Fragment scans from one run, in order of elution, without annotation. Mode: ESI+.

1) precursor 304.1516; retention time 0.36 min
[304.1497, 1000];[286.1417, 692]
[185.0893, 266];[114.0542, 201]
[279.9578, 180];[147.0475, 168]
[141.1012, 160];[146.0050, 143]
[155.9751, 127];[175.0394, 127]
[208.0235, 123];[144.0064, 111]
[128.0691, 102];[284.0284, 102]
[287.1326, 102];[287.9798, 102]
[287.1093, 98];[111.0408, 94]
[240.1245, 94];[248.9731, 94]
[87.0454, 90];[113.0458, 86]
[157.0656, 86];[236.0691, 86]
[221.0526, 82];[140.0726, 78]
[254.9771, 78];[140.1199, 74]

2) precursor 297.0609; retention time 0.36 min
[105.0325, 1000];[297.0610, 177]
[178.0051, 141];[224.0403, 137]
[95.0931, 129];[151.1531, 109]
[99.0360, 101];[220.8542, 101]
[211.0569, 97];[234.9327, 97]
[295.0879, 97];[199.9714, 93]
[235.0179, 93];[247.0927, 93]
[87.0458, 89];[125.0972, 89]
[222.9946, 89];[235.0437, 89]
[202.0538, 85];[107.9587, 81]
[268.0633, 81];[216.9406, 73]
[146.0288, 69];[211.0208, 69]
[154.0153, 65];[166.0466, 65]
[221.2619, 56];[264.9521, 56]

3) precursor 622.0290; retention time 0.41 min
[622.0287, 1000];[409.0749, 116]
[287.9497, 85];[245.9305, 82]
[177.0544, 80];[247.9327, 75]
[309.9472, 64];[541.0032, 60]
[455.9794, 47];[289.9462, 46]
[199.0363, 44];[393.9765, 43]
[269.9356, 41];[211.9858, 40]
[268.9271, 37];[477.9781, 37]
[246.9745, 33];[456.0107, 33]
[183.9842, 30];[355.0356, 30]
[200.0477, 28];[206.9166, 28]
[145.0332, 27];[228.9790, 27]
[248.9129, 27];[321.8478, 26]
[395.9628, 26];[212.9072, 25]

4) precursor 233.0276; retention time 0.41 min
[233.0265, 1000];[101.0244, 128]
[205.9492, 102];[193.0004, 84]
[100.9668, 69];[188.0125, 69]
[210.0108, 69];[197.9341, 66]
[219.0202, 62];[187.0237, 40]

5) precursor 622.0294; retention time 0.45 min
[622.0285, 1000];[409.0745, 138]
[455.9863, 75];[125.9924, 54]
[269.9367, 47];[351.9620, 46]
[413.9714, 40];[246.9277, 37]
[331.9526, 35];[478.9930, 33]
[394.8938, 31];[362.9734, 30]
[177.0540, 29];[243.9222, 29]
[243.9465, 29];[289.9619, 29]
[364.0964, 29];[393.9823, 29]
[540.0168, 29];[155.9519, 27]
[180.9784, 27];[247.9322, 27]
[410.0750, 27];[539.9842, 27]
[585.4693, 27];[371.9510, 26]
[183.9444, 25];[280.9336, 25]

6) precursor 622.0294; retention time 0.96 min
[622.0313, 1000];[540.0124, 175]
[285.9540, 124];[415.9719, 121]
[331.9523, 89];[227.9259, 79]
[246.9170, 74];[349.9688, 72]
[311.9630, 67];[478.9911, 63]
[475.9990, 61];[287.9515, 56]
[245.9343, 53];[289.9377, 53]
[432.7092, 49];[455.9965, 49]
[199.0247, 47];[292.9228, 47]
[329.9762, 47];[145.0311, 46]
[185.9545, 46];[214.9975, 46]
[247.9328, 46];[292.0063, 46]
[351.9698, 46];[395.9800, 46]
[248.9751, 44];[335.1439, 44]

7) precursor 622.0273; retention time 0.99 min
[622.0276, 1000];[540.0051, 157]
[475.9853, 94];[558.0236, 89]
[170.9747, 84];[243.9500, 78]
[245.9337, 54];[230.9108, 52]
[285.9580, 52];[263.1205, 51]
[270.9344, 49];[413.9762, 48]
[267.9482, 44];[291.9450, 43]
[477.9806, 43];[164.9561, 41]
[278.8200, 41];[349.8111, 41]
[147.0433, 40];[332.9424, 40]
[135.0150, 38];[207.0321, 38]
[229.9566, 38];[234.9197, 38]
[274.9384, 38];[453.9909, 36]
[571.0027, 36];[228.9540, 33]

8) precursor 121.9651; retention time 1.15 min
[121.9653, 1000];[80.9370, 64]

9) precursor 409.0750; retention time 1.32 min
[409.0777, 1000];[177.0535, 230]
[199.0372, 188];[326.0179, 81]
[129.0550, 73];[187.0328, 70]
[219.0453, 70];[346.0083, 70]
[340.9922, 67];[199.0595, 65]
[318.1380, 65];[145.0336, 59]
[233.0244, 59];[313.1646, 59]
[146.0297, 56];[393.3131, 53]
[393.0224, 51];[329.0797, 39]

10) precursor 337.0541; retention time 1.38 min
[337.0534, 1000];[329.1053, 68]
[105.0299, 61];[177.0579, 56]
[155.0516, 48];[147.0417, 44]
[320.0529, 44];[194.0872, 39]
[187.0741, 38];[319.0400, 37]
[258.1665, 35];[263.0786, 35]
[220.9642, 32];[321.1420, 32]
[245.9952, 30];[267.0056, 30]
[319.9197, 28];[185.1171, 27]
[192.9931, 27];[249.0673, 27]
[267.1005, 27];[335.1568, 27]
[224.0141, 24];[335.2154, 24]
[304.0154, 21];[259.9900, 20]

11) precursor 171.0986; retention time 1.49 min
[171.0990, 1000];[121.0082, 106]
[129.9980, 103];[125.0956, 90]
[154.0847, 87];[123.1171, 70]
[163.9675, 70];[155.0839, 61]
[167.9494, 42]

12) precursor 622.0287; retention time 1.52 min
[622.0269, 1000];[243.9426, 115]
[246.9175, 59];[290.9352, 52]
[353.9588, 52];[248.9781, 50]
[415.9748, 45];[540.0048, 45]
[318.0580, 43];[475.9954, 43]
[352.9394, 41];[269.9528, 40]
[294.9969, 39];[204.9792, 37]
[272.9366, 36];[290.0037, 36]
[459.1962, 36];[260.9841, 35]
[291.9505, 35];[329.9712, 35]
[133.0562, 34];[142.9889, 34]
[163.0341, 32];[285.9593, 32]
[263.9522, 31];[313.0368, 31]
[117.0303, 30];[245.9491, 30]

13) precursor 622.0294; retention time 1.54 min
[622.0308, 1000];[558.0127, 136]
[331.9564, 90];[227.9336, 84]
[274.9240, 75];[269.9338, 73]
[458.9666, 65];[228.0065, 61]
[409.0776, 61];[469.1825, 61]
[349.9729, 59];[386.0438, 59]
[391.9922, 59];[228.9092, 57]
[246.9166, 57];[477.9860, 57]
[264.9378, 55];[416.0855, 55]
[133.9535, 54];[336.9553, 52]
[456.0160, 52];[393.9506, 50]
[456.9053, 50];[232.9297, 48]
[415.9631, 48];[311.9515, 46]
[125.9945, 44];[177.0551, 44]

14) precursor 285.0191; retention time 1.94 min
[156.0120, 1000];[177.0538, 620]
[259.1654, 231];[279.0746, 207]
[109.0544, 183];[207.0386, 163]
[245.1218, 163];[197.0475, 159]
[145.0272, 154];[161.0969, 154]
[91.0543, 149];[127.0372, 149]
[279.1020, 149];[227.0839, 139]
[233.0504, 139];[126.0117, 135]
[178.0605, 135];[225.0360, 135]
[233.0264, 135];[273.0350, 130]
[160.0890, 125];[271.1290, 125]
[111.0725, 120];[209.1241, 120]
[211.1279, 120];[98.9715, 115]
[203.0782, 115];[141.9966, 111]

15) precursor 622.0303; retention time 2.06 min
[622.0336, 1000];[317.0663, 177]
[540.0020, 84];[245.9348, 66]
[313.0650, 64];[393.9669, 64]
[309.9587, 58];[392.0791, 58]
[427.0984, 58];[177.0626, 56]
[274.9393, 53];[303.0905, 53]
[545.6510, 53];[181.0418, 49]
[328.9010, 48];[286.1132, 46]
[311.9478, 46];[463.1190, 46]
[619.3212, 46];[210.9236, 45]
[369.9472, 45];[557.9984, 45]
[175.9806, 43];[204.0822, 43]
[204.9685, 43];[237.0170, 43]
[266.9373, 43];[127.9899, 41]

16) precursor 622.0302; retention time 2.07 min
[622.0268, 1000];[287.9454, 135]
[325.0737, 115];[540.0028, 98]
[353.1067, 89];[477.9928, 80]
[479.1139, 80];[337.0676, 73]
[496.0044, 73];[455.9807, 71]
[245.0513, 69];[289.0077, 69]
[314.0727, 69];[558.0263, 69]
[186.9568, 67];[245.9414, 67]
[269.9477, 67];[364.9489, 64]
[334.9352, 62];[105.0342, 60]
[177.0525, 58];[178.0617, 58]
[267.9424, 58];[292.0733, 58]
[384.1301, 58];[591.1301, 58]
[397.0877, 55];[84.0809, 53]

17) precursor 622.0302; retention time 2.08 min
[622.0298, 1000];[477.9985, 116]
[243.9405, 114];[317.0742, 86]
[247.9303, 76];[540.0068, 74]
[270.9423, 69];[391.9794, 62]
[175.0499, 58];[222.0054, 56]
[197.0606, 55];[344.1010, 55]
[447.0430, 55];[239.0939, 53]
[209.0721, 49];[142.9757, 48]
[177.0534, 48];[319.1447, 48]
[479.0686, 48];[607.1566, 48]
[159.1140, 46];[189.1672, 46]
[303.0454, 46];[106.0477, 44]
[182.9624, 42];[227.9262, 42]
[303.0855, 42];[409.0713, 42]

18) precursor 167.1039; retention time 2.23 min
[167.1018, 1000];[143.9973, 117]
[144.0618, 110];[84.9609, 103]
[125.9857, 90];[165.0662, 87]
[84.9527, 80];[149.9551, 63]
[117.0876, 60]

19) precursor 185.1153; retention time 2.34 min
[185.1139, 1000];[167.1071, 116]
[146.9649, 111];[128.9501, 89]
[153.9837, 74];[158.1163, 74]
[132.0041, 72];[181.9534, 72]
[164.1143, 69];[98.9771, 67]
[163.1101, 67];[105.0341, 59]
[107.0828, 59];[163.9390, 59]
[155.0707, 54];[115.9642, 52]
[143.9128, 52];[140.9894, 49]
[155.9809, 49];[144.9609, 47]

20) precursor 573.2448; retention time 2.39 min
[573.2440, 1000];[207.0639, 192]
[160.0742, 116];[220.0736, 74]
[286.0529, 64];[202.8733, 56]
[205.1355, 55];[440.0536, 55]
[162.1406, 52];[303.1082, 51]
[423.1523, 51];[324.1195, 49]
[219.0647, 48];[177.0435, 46]
[238.1150, 46];[554.4843, 46]
[571.2405, 46];[127.0343, 42]
[262.1002, 42];[457.2047, 42]
[85.0285, 39];[321.1062, 39]
[536.9213, 39];[150.0667, 37]
[170.0638, 37];[212.0728, 37]
[388.0511, 37];[396.1849, 37]

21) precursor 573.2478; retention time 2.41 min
[573.2499, 1000];[570.3099, 181]
[207.0649, 149];[160.0745, 115]
[250.1816, 86];[529.1902, 86]
[314.0207, 84];[405.0984, 79]
[509.1990, 79];[191.0486, 76]
[570.9852, 73];[179.0592, 68]
[233.1134, 68];[338.1318, 68]
[550.1386, 65];[279.1469, 63]
[325.1100, 63];[146.0579, 60]
[169.1216, 60];[189.0787, 60]
[383.1176, 60];[208.0641, 55]
[271.0675, 55];[324.1335, 55]
[343.0880, 55];[345.1891, 55]
[319.0479, 52];[571.3226, 52]

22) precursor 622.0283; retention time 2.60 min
[622.0259, 1000];[317.0700, 320]
[413.9790, 128];[145.0290, 116]
[540.0021, 112];[317.0384, 107]
[246.9265, 101];[203.0617, 72]
[267.9451, 72];[287.9435, 64]
[245.9479, 60];[97.0258, 58]
[311.0776, 58];[318.0756, 56]
[349.9587, 56];[373.9667, 56]
[555.2940, 56];[117.0521, 54]
[177.0557, 54];[205.9235, 54]
[269.9395, 54];[210.9842, 52]
[239.0304, 52];[149.0993, 50]
[325.1370, 50];[391.9806, 50]
[182.9700, 48];[229.0252, 48]

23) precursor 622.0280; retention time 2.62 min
[622.0300, 1000];[317.0655, 414]
[540.0160, 214];[393.9728, 163]
[479.1279, 132];[318.0686, 109]
[477.9898, 78];[229.9107, 76]
[267.9429, 68];[254.9282, 66]
[455.9907, 66];[413.9803, 64]
[377.9774, 62];[558.0129, 62]
[228.9335, 60];[309.0347, 60]
[404.0860, 60];[233.1295, 58]
[263.9535, 58];[297.1186, 58]
[153.0202, 56];[248.9740, 56]
[540.9964, 56];[294.9329, 54]
[103.0341, 53];[266.0287, 53]
[353.9623, 53];[233.8941, 51]

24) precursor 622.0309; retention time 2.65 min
[317.0647, 1000];[622.0277, 643]
[318.0664, 187];[302.0385, 97]
[245.9359, 74];[85.0284, 66]
[415.9771, 54];[477.9900, 51]
[147.0636, 42];[285.0382, 42]
[302.0861, 37];[233.0270, 34]
[319.0728, 33];[289.9364, 31]
[290.9327, 31]

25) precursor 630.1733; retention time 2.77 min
[303.0883, 1000];[476.1177, 465]
[630.1726, 302];[153.0169, 237]
[377.0516, 225];[177.0540, 217]
[449.1487, 186];[331.1036, 185]
[304.0905, 182];[85.0281, 137]
[359.0433, 104];[341.0324, 83]
[503.0838, 81];[465.1320, 79]
[326.0096, 74];[263.0710, 72]
[246.0453, 69];[219.0225, 66]
[419.0602, 62];[286.0448, 61]
[215.0054, 60];[301.0697, 59]
[395.0656, 55];[261.0504, 53]
[610.1959, 52];[378.0509, 51]
[611.1859, 49];[345.1020, 48]

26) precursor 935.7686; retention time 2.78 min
[303.0860, 1000];[301.0716, 601]
[377.0542, 479];[465.1415, 386]
[668.1609, 386];[667.1797, 328]
[667.1555, 296];[609.1735, 286]
[177.0557, 277];[153.0178, 244]
[359.0414, 235];[195.0327, 228]
[685.1682, 222];[431.1249, 187]
[686.1757, 177];[304.0859, 174]
[206.0228, 164];[302.0777, 158]
[649.1288, 158];[83.0467, 151]
[393.0462, 141];[630.1788, 138]
[261.0341, 135];[463.1228, 125]
[669.1558, 116];[287.0511, 113]
[129.0506, 109];[339.0108, 109]

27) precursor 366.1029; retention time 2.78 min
[303.0864, 1000];[153.0193, 645]
[334.0840, 483];[177.0561, 450]
[325.0777, 434];[343.0883, 409]
[334.3056, 260];[208.0324, 252]
[326.0790, 240];[219.0120, 231]
[301.0703, 203];[207.0651, 198]
[261.0478, 198];[237.0259, 194]
[124.9911, 186];[225.0263, 178]
[335.0772, 169];[98.9749, 165]
[136.0657, 157];[201.0102, 157]
[359.0437, 153];[198.0357, 141]
[342.0734, 136];[304.0938, 128]
[342.9405, 128];[167.0813, 124]
[321.0123, 124];[173.0309, 120]

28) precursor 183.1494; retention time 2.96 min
[156.1395, 1000];[183.1522, 540]
[159.9676, 324];[141.9579, 306]
[157.1402, 123];[160.9695, 82]
[177.9515, 77];[130.0401, 75]
[178.0537, 75];[122.0246, 72]
[143.9932, 72];[141.1313, 69]
[167.0650, 67];[131.9688, 62]
[106.0360, 59];[158.9934, 57]
[131.0792, 51];[143.9168, 51]
[177.9767, 51];[98.9789, 46]
[121.0642, 44];[139.9207, 44]

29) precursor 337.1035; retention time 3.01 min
[337.1053, 1000];[177.0538, 128]
[285.6873, 81];[318.0574, 81]
[324.0751, 77];[223.8203, 70]
[249.1384, 64];[282.0307, 58]
[147.0444, 56];[327.1400, 56]
[335.1761, 56];[145.0544, 54]
[254.1496, 54];[202.0997, 52]
[207.0623, 50];[276.0119, 50]
[287.0125, 43];[328.1461, 43]
[281.1279, 41];[311.6717, 41]
[294.1293, 39];[326.1032, 39]
[215.7680, 37];[286.1258, 37]
[297.0283, 37];[317.0508, 35]
[319.2799, 35];[255.0393, 33]

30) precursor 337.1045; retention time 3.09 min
[337.1073, 1000];[177.0582, 126]
[335.1202, 115];[203.0433, 95]
[276.0276, 93];[320.1492, 79]
[207.0717, 74];[236.1388, 74]
[127.0413, 72];[332.8819, 72]
[295.0464, 68];[329.0620, 68]
[113.0336, 65];[263.2418, 65]
[321.6895, 63];[291.1240, 61]
[301.2191, 61];[307.1474, 56]
[332.8519, 56];[149.0928, 54]
[247.8956, 54];[321.1943, 54]
[293.0687, 52];[172.1003, 50]
[187.0217, 50];[285.0656, 47]
[98.0291, 45];[261.0861, 45]

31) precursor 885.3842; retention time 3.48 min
[885.3807, 1000];[330.1475, 246]
[146.0603, 191];[798.3367, 109]
[145.0564, 101];[216.0686, 92]
[261.1179, 80];[157.0876, 78]
[312.1341, 78];[162.0537, 76]
[331.0782, 76];[127.0378, 74]
[137.0659, 74];[260.0995, 73]
[262.1289, 73];[276.0705, 73]
[157.1072, 67];[727.6536, 67]
[160.0779, 63];[190.1217, 63]
[648.3106, 63];[136.0694, 61]
[212.0919, 61];[252.0666, 61]
[361.0998, 61];[373.1533, 61]
[187.0726, 59];[282.1303, 59]

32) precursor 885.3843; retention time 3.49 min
[885.3850, 1000];[330.1467, 221]
[234.1164, 194];[385.1814, 146]
[307.1362, 127];[261.1262, 115]
[215.0501, 109];[824.4697, 106]
[289.1354, 103];[325.1159, 100]
[233.1017, 97];[173.0593, 94]
[221.0862, 94];[785.3873, 94]
[127.0378, 91];[217.1353, 91]
[514.1034, 91];[149.0451, 88]
[641.5518, 88];[658.1921, 88]
[579.2568, 85];[643.4017, 85]
[158.0555, 82];[165.0745, 82]
[297.1983, 82];[757.1298, 82]
[135.0692, 76];[146.0548, 76]

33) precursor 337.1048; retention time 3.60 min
[337.1057, 1000];[261.1041, 95]
[335.0931, 78];[161.0964, 75]
[214.0465, 72];[316.0136, 72]
[236.1992, 70];[323.1577, 64]
[206.0202, 61];[177.0498, 53]
[175.0354, 50];[300.1180, 50]
[290.8760, 47];[324.1149, 47]
[333.2090, 47];[335.2290, 47]
[210.9415, 42];[163.0053, 36]
[335.1530, 33]

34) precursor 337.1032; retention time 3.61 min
[337.1051, 1000];[127.0443, 179]
[177.0042, 159];[266.9765, 155]
[214.1183, 147];[334.7339, 143]
[168.0385, 119];[321.2682, 107]
[255.0811, 103];[264.9353, 103]
[125.0298, 99];[267.0237, 99]
[205.0416, 95];[319.8746, 95]
[182.1528, 91];[271.0613, 91]
[169.1249, 87];[329.7385, 83]
[318.0915, 79];[335.1908, 79]
[206.0077, 75];[100.0750, 71]
[173.1025, 71];[174.1430, 71]
[242.0870, 71];[245.1077, 71]
[257.0309, 71];[296.0359, 71]

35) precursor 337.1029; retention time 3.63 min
[337.1062, 1000];[159.0330, 108]
[315.0898, 104];[324.1573, 104]
[299.0344, 97];[184.1352, 85]
[181.0065, 81];[85.0336, 76]
[335.1461, 76];[150.0924, 67]
[317.8820, 67];[154.9032, 65]
[204.0222, 60];[211.0986, 60]
[294.0528, 58];[331.0742, 58]
[124.9898, 53];[247.0928, 53]
[305.0742, 53];[326.1568, 53]
[233.0709, 51];[321.6519, 51]
[277.0837, 48];[284.9958, 48]
[76.0365, 46];[301.0745, 44]

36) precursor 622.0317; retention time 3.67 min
[622.0314, 1000];[311.9477, 132]
[245.9415, 107];[540.0081, 104]
[212.9177, 102];[228.9051, 88]
[267.9418, 86];[477.9835, 84]
[177.0582, 77];[548.2047, 74]
[269.1967, 72];[207.0668, 70]
[297.1303, 70];[611.6988, 67]
[204.1352, 65];[287.9521, 65]
[331.9619, 65];[494.1986, 65]
[415.9599, 63];[459.1595, 63]
[333.9245, 60];[399.2400, 60]
[413.1339, 60];[169.1240, 58]
[323.2668, 58];[470.1278, 58]
[121.1017, 56];[333.9555, 56]

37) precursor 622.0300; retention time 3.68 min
[622.0291, 1000];[619.2585, 61]
[393.9698, 54];[269.0292, 50]
[289.9450, 45];[587.4922, 43]
[268.0703, 39];[475.9947, 39]
[539.9837, 36];[208.0988, 35]
[255.9228, 35];[347.0790, 35]
[429.6654, 32];[541.0220, 32]
[177.0571, 31];[315.0690, 31]
[343.0843, 31];[351.9689, 31]
[534.6042, 31];[612.2173, 30]
[135.1199, 29];[147.1164, 29]
[185.0811, 29];[231.1052, 29]
[244.1391, 29];[270.9229, 29]
[287.1337, 29];[287.9521, 29]

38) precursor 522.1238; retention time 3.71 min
[522.1218, 1000];[274.0717, 992]
[275.0771, 250];[231.0531, 115]
[177.0548, 97];[456.1418, 83]
[274.0346, 81];[353.0794, 75]
[166.0633, 73];[144.0827, 67]
[451.4765, 67];[305.2378, 65]
[203.0585, 60];[232.0538, 58]
[478.1997, 58];[503.6161, 58]
[149.0556, 56];[202.0562, 56]
[498.4899, 54];[200.0648, 52]
[472.1744, 52];[477.9841, 52]
[206.0435, 48];[247.0690, 48]
[414.0704, 48];[490.2873, 48]
[520.6135, 48];[323.1350, 46]

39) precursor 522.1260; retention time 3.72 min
[522.1252, 1000];[274.0709, 785]
[177.0554, 89];[275.0801, 85]
[231.0507, 67];[259.0532, 54]
[498.4952, 51];[507.5109, 46]
[274.0167, 36];[351.7003, 36]
[234.0606, 34];[307.0827, 32]
[399.1272, 32];[504.6756, 32]
[287.0732, 31];[256.2336, 27]
[356.0645, 26];[450.0713, 26]
[463.8781, 26];[169.0677, 25]
[233.1545, 25];[239.0981, 25]
[444.2411, 25];[480.1035, 25]
[503.1810, 25];[259.0267, 24]
[273.0520, 24];[276.0815, 24]

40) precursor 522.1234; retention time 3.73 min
[522.1274, 1000];[274.0710, 570]
[275.0764, 104];[498.4977, 48]
[507.5026, 35];[231.0506, 34]
[414.0954, 34];[147.0466, 33]
[310.1167, 33];[511.2060, 33]
[368.1309, 32];[174.0698, 30]
[347.6692, 30];[478.1570, 30]
[231.0244, 29];[367.0891, 29]
[456.7325, 29];[451.7794, 29]
[250.9445, 28];[488.2238, 28]
[493.1862, 28];[117.9973, 27]
[291.1061, 27];[476.5486, 27]
[466.1368, 25];[515.5852, 25]
[200.0368, 24];[159.0286, 24]

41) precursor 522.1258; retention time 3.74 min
[522.1254, 1000];[274.0711, 607]
[259.0520, 72];[202.0517, 69]
[275.0815, 68];[231.0547, 57]
[201.0739, 53];[187.1134, 51]
[299.1787, 49];[411.1407, 49]
[509.4243, 49];[245.0819, 44]
[109.0986, 43];[434.0965, 43]
[498.4887, 42];[496.4136, 40]
[175.0676, 39];[300.1374, 39]
[508.5134, 39];[95.0864, 38]
[121.0644, 38];[209.0820, 38]
[232.0553, 38];[177.0520, 37]
[343.1282, 37];[107.0847, 35]
[215.0308, 35];[361.0891, 35]

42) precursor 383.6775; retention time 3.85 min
[383.6781, 1000];[374.6653, 176]
[173.1263, 101];[377.1821, 101]
[300.1041, 89];[266.1304, 87]
[368.6579, 87];[246.1293, 78]
[270.1656, 73];[340.1703, 70]
[352.6608, 70];[266.0794, 64]
[147.9701, 59];[381.1027, 56]
[178.9890, 47];[358.2326, 45]
[369.6710, 45];[377.0412, 45]
[107.0839, 39];[130.0625, 39]
[304.2078, 31]

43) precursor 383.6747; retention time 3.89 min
[383.6782, 1000];[374.6678, 208]
[368.6736, 134];[360.6783, 113]
[130.0768, 85];[326.1620, 82]
[375.1749, 76];[319.1349, 60]
[346.1485, 52];[179.0646, 50]
[163.1114, 49];[93.0613, 46]
[287.1379, 42];[302.1300, 42]
[226.0997, 41];[238.0562, 41]
[241.0542, 39];[280.0757, 39]
[136.0769, 38];[264.0668, 38]
[338.1683, 38];[361.1590, 38]
[169.1009, 36];[251.0636, 36]
[267.0665, 36];[321.0489, 36]
[341.6588, 36];[104.9642, 35]

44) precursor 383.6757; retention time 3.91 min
[383.6734, 1000];[375.1699, 219]
[374.6769, 206];[368.6721, 143]
[130.0649, 103];[382.0872, 101]
[213.0825, 95];[212.1060, 90]
[369.1595, 90];[150.0689, 88]
[340.1549, 80];[194.0651, 75]
[179.0705, 68];[331.1470, 65]
[361.2447, 65];[225.0484, 63]
[243.0588, 63];[308.1458, 63]
[371.6732, 63];[251.2155, 60]
[136.0758, 58];[293.0529, 58]
[277.1088, 55];[354.6723, 55]
[222.0701, 53];[133.0633, 50]
[195.0629, 50];[313.1579, 50]

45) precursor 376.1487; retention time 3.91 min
[376.1481, 1000];[180.0609, 118]
[266.0885, 112];[321.1114, 101]
[294.8288, 91];[293.1334, 88]
[248.0636, 74];[260.0690, 74]
[306.0652, 74];[159.0062, 71]
[327.1372, 71];[268.0316, 61]
[192.9795, 57];[239.0848, 57]
[355.1360, 57];[269.0932, 51]
[193.0654, 47]

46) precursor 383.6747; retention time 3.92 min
[383.6757, 1000];[374.6725, 75]
[381.0891, 58];[130.0682, 51]
[177.0603, 45];[381.2102, 43]
[304.1366, 41];[147.0438, 38]
[193.0626, 38];[312.1251, 36]
[359.8531, 35];[247.9635, 34]
[224.0833, 32];[369.6962, 32]
[354.6844, 31];[366.0207, 31]
[376.6777, 31];[326.1613, 29]
[333.1548, 29];[356.7617, 29]
[375.1696, 29];[281.0534, 28]
[370.1940, 28];[107.0868, 27]
[183.0726, 27];[236.0272, 27]
[221.0666, 25];[276.9208, 25]

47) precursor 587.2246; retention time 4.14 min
[159.1183, 1000];[389.1602, 339]
[177.1283, 305];[160.1202, 302]
[117.0705, 268];[201.1265, 227]
[407.1721, 173];[178.1290, 169]
[371.1461, 163];[552.4838, 156]
[169.1056, 153];[339.1693, 153]
[359.4330, 153];[274.9097, 146]
[267.1330, 136];[390.1689, 132]
[408.0153, 119];[236.9968, 112]
[545.5002, 112];[158.0977, 108]
[211.1300, 108];[293.0694, 108]
[99.0405, 98];[128.0554, 98]
[207.0123, 98];[93.0484, 95]
[141.0533, 92];[193.0533, 92]

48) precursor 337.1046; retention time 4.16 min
[337.1084, 1000];[318.6609, 81]
[277.1561, 67];[97.0224, 65]
[332.8710, 65];[146.0602, 54]
[188.9843, 54];[178.0593, 49]
[202.1030, 49];[275.1271, 47]
[269.0378, 43];[299.0921, 43]
[128.9849, 40];[291.0910, 40]
[219.1377, 36];[267.0509, 36]
[323.0271, 29];[335.2329, 29]
[335.1728, 25]

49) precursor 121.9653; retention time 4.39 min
[121.9637, 1000];[89.0126, 177]
[105.0341, 98];[111.0372, 98]
[88.9483, 83];[110.9384, 53]

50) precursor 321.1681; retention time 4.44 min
[321.1643, 1000];[207.0233, 162]
[189.0125, 157];[242.0602, 146]
[278.8821, 136];[113.0963, 121]
[128.1096, 121];[317.1469, 116]
[319.1500, 111];[268.9587, 96]
[306.8861, 56]

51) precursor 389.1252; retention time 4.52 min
[389.1264, 1000];[359.0774, 547]
[374.1124, 209];[316.0569, 173]
[328.0981, 162];[287.0573, 151]
[215.0291, 137];[177.0553, 133]
[285.0791, 115];[344.0540, 112]
[240.9767, 108];[331.0905, 108]
[360.0752, 104];[178.0584, 97]
[200.0150, 97];[211.0372, 97]
[332.0840, 97];[117.0326, 90]
[298.9070, 90];[307.7950, 90]
[310.0835, 83];[327.0976, 83]
[212.0286, 79];[146.0261, 76]
[245.0401, 76];[188.8988, 72]
[250.9966, 72];[275.0918, 72]

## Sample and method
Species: Citrus sinensis
Mass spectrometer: maXis 4G
Preparation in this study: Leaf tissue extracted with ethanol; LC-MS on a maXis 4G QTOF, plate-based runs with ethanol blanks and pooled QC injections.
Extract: ethanol
Material: leaf
Strain: Valencia orange
Data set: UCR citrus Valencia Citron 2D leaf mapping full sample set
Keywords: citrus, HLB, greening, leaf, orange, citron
